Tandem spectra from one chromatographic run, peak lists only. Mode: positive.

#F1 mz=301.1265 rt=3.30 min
{81.0713 -> 2; 123.1179 -> 2; 155.0719 -> 4; 191.0612 -> 3; 194.9426 -> 3; 202.1543 -> 2; 212.9355 -> 2; 212.9537 -> 5; 218.0477 -> 2; 232.1388 -> 2; 301.1255 -> 100}

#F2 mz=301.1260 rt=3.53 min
{112.0219 -> 2; 155.0715 -> 4; 181.0357 -> 3; 194.9427 -> 9; 212.9541 -> 12; 301.1254 -> 100}

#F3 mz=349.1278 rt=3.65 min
{90.9777 -> 9; 111.0455 -> 16; 114.0929 -> 22; 155.0723 -> 21; 173.0694 -> 9; 173.0826 -> 7; 217.1098 -> 18; 349.1271 -> 100}

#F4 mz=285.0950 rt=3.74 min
{89.0610 -> 7; 101.0607 -> 12; 183.8913 -> 7; 239.0912 -> 9; 239.1534 -> 8; 240.2711 -> 8; 263.9073 -> 27; 285.0990 -> 100}

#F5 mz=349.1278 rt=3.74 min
{78.9662 -> 3; 90.9778 -> 8; 102.9397 -> 4; 111.0451 -> 8; 114.0929 -> 20; 155.0723 -> 25; 173.0701 -> 9; 173.0828 -> 7; 202.1103 -> 6; 216.9443 -> 4; 217.1099 -> 17; 287.8827 -> 4; 349.1268 -> 100}

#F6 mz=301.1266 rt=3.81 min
{123.1183 -> 3; 155.0711 -> 3; 166.9478 -> 2; 185.8362 -> 2; 194.9435 -> 12; 212.9511 -> 14; 217.9593 -> 4; 258.8691 -> 2; 301.1254 -> 100}

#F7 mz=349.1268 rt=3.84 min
{90.9778 -> 8; 114.0918 -> 26; 146.0986 -> 4; 155.0721 -> 18; 173.0705 -> 15; 202.1115 -> 4; 217.1095 -> 15; 232.9317 -> 4; 349.1275 -> 100}

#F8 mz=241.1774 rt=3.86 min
{84.9607 -> 7; 109.0459 -> 7; 111.0820 -> 7; 114.0924 -> 11; 133.0660 -> 11; 158.1912 -> 7; 186.2233 -> 10; 194.9465 -> 11; 200.2387 -> 8; 241.1773 -> 100}

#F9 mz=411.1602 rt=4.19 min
{96.0846 -> 1; 123.1194 -> 1; 140.0699 -> 2; 182.8480 -> 1; 301.1448 -> 1; 328.2160 -> 1; 345.3142 -> 1; 363.2154 -> 2; 411.1620 -> 100}

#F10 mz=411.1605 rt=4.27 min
{213.9749 -> 1; 238.9007 -> 1; 301.1427 -> 2; 411.1621 -> 100}

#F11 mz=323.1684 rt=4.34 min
{89.0611 -> 5; 101.0610 -> 5; 111.0444 -> 30; 129.0548 -> 9; 155.0702 -> 42; 156.0759 -> 4; 173.0808 -> 64; 174.0871 -> 7; 199.0963 -> 7; 217.1070 -> 100; 218.1105 -> 15; 261.1336 -> 9}

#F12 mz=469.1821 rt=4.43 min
{133.0651 -> 22; 135.5943 -> 3; 153.3478 -> 3; 319.1201 -> 11; 469.1816 -> 100}

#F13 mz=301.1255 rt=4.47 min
{142.1602 -> 2; 155.0715 -> 4; 222.8260 -> 2; 247.0772 -> 3; 254.2858 -> 7; 255.2912 -> 4; 301.1251 -> 100}

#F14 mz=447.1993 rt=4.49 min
{81.0347 -> 4; 106.0786 -> 15; 119.0856 -> 85; 120.0901 -> 6; 133.0648 -> 100; 134.0691 -> 12; 151.0768 -> 8; 155.0722 -> 25; 173.0825 -> 8; 221.1667 -> 5; 231.0912 -> 6; 286.8940 -> 4; 419.1834 -> 5; 425.4769 -> 5}

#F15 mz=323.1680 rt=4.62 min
{83.0504 -> 5; 89.0611 -> 4; 101.0612 -> 5; 111.0444 -> 27; 129.0548 -> 12; 155.0703 -> 49; 156.0758 -> 5; 173.0808 -> 65; 174.0866 -> 7; 199.0968 -> 8; 217.1069 -> 100; 218.1104 -> 15; 261.1331 -> 7}

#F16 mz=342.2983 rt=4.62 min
{166.1585 -> 12; 240.2319 -> 78; 241.2390 -> 8; 278.2842 -> 46; 279.2874 -> 12; 324.2894 -> 31; 325.2983 -> 8; 342.3002 -> 100}

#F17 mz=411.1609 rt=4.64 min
{81.9762 -> 1; 98.9851 -> 2; 124.1014 -> 1; 128.9263 -> 1; 140.0697 -> 2; 144.1476 -> 1; 301.1456 -> 2; 391.9277 -> 1; 411.1619 -> 100}

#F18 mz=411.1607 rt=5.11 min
{140.0691 -> 3; 153.8781 -> 1; 301.1424 -> 1; 411.1620 -> 100}

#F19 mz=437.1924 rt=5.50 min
{140.0695 -> 1; 149.0247 -> 2; 155.0726 -> 5; 156.0757 -> 1; 157.0781 -> 1; 200.2407 -> 5; 225.2368 -> 1; 303.1242 -> 2; 437.1932 -> 100}

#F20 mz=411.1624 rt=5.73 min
{89.0607 -> 3; 140.0693 -> 2; 152.0629 -> 1; 301.1461 -> 2; 374.8716 -> 1; 388.2869 -> 2; 411.1621 -> 100}

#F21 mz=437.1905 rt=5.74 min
{111.0451 -> 2; 149.0248 -> 2; 155.0711 -> 5; 156.0754 -> 3; 200.2396 -> 6; 230.1044 -> 2; 270.3192 -> 3; 303.1243 -> 3; 437.1927 -> 100}

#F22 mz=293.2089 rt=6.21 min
{81.0712 -> 5; 87.0454 -> 4; 89.0610 -> 5; 90.9779 -> 5; 95.0862 -> 9; 103.0761 -> 3; 106.9334 -> 3; 109.1027 -> 4; 123.1183 -> 4; 149.0250 -> 6; 157.8018 -> 3; 221.1193 -> 4; 277.2198 -> 6; 293.2085 -> 100}

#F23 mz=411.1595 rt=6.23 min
{89.0609 -> 2; 98.9664 -> 1; 133.0861 -> 1; 239.1149 -> 1; 301.1446 -> 2; 388.2834 -> 1; 411.1621 -> 100}

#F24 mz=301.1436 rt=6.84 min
{81.0708 -> 100; 83.0867 -> 72; 88.0769 -> 35; 95.0868 -> 81; 97.1023 -> 75; 109.1023 -> 56; 123.1181 -> 35; 129.1034 -> 33; 155.0720 -> 56; 188.2287 -> 41; 192.0842 -> 41; 253.0777 -> 73; 284.2981 -> 64; 293.0525 -> 35}

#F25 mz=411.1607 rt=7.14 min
{80.0182 -> 1; 83.0196 -> 1; 83.0871 -> 1; 89.0606 -> 3; 103.9068 -> 1; 131.8340 -> 1; 133.0876 -> 1; 151.0882 -> 2; 239.1512 -> 1; 301.1449 -> 2; 343.2284 -> 4; 345.7722 -> 1; 350.8446 -> 1; 411.1622 -> 100}

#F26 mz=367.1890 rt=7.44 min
{116.9722 -> 52; 116.9847 -> 29; 131.0002 -> 30; 158.9951 -> 31; 173.0108 -> 67; 174.9924 -> 95; 177.0080 -> 54; 189.0056 -> 92; 191.0039 -> 28; 303.1467 -> 85; 305.1416 -> 31; 321.1569 -> 100; 323.1585 -> 33; 339.1678 -> 41}

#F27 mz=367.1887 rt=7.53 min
{116.9721 -> 48; 116.9847 -> 28; 158.9970 -> 25; 173.0108 -> 69; 174.9923 -> 79; 177.0057 -> 54; 189.0056 -> 81; 191.0237 -> 31; 303.1466 -> 100; 304.1494 -> 25; 305.1413 -> 33; 321.1569 -> 90; 323.1584 -> 30; 339.1674 -> 50}

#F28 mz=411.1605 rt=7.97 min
{89.0608 -> 2; 113.0972 -> 1; 151.0887 -> 1; 276.3439 -> 1; 300.2932 -> 1; 301.1459 -> 2; 411.1621 -> 100}

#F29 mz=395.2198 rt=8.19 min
{116.9721 -> 38; 116.9846 -> 27; 158.9950 -> 32; 173.0107 -> 66; 174.9903 -> 84; 177.0080 -> 56; 187.0288 -> 28; 189.0055 -> 92; 191.0038 -> 31; 203.0211 -> 34; 331.1774 -> 100; 333.1726 -> 33; 349.1879 -> 91; 367.1977 -> 31}

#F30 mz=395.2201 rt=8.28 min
{116.9734 -> 37; 158.9950 -> 32; 173.0107 -> 57; 174.9902 -> 71; 177.0079 -> 49; 189.0056 -> 89; 191.0036 -> 25; 203.0208 -> 30; 331.1773 -> 100; 332.1804 -> 26; 333.1725 -> 32; 349.1880 -> 80; 351.1833 -> 28; 367.1984 -> 32}

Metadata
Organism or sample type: Homo sapiens
MS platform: Q Exactive
Preparation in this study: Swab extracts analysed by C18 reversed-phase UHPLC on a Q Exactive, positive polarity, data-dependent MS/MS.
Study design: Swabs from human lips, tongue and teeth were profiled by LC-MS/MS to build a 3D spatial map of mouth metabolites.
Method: C18 RP-UHPLC, Q Exactive, positive mode
Material: mouth swab
Data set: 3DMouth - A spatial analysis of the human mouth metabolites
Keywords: Human, Swab, Mouth, Teeth
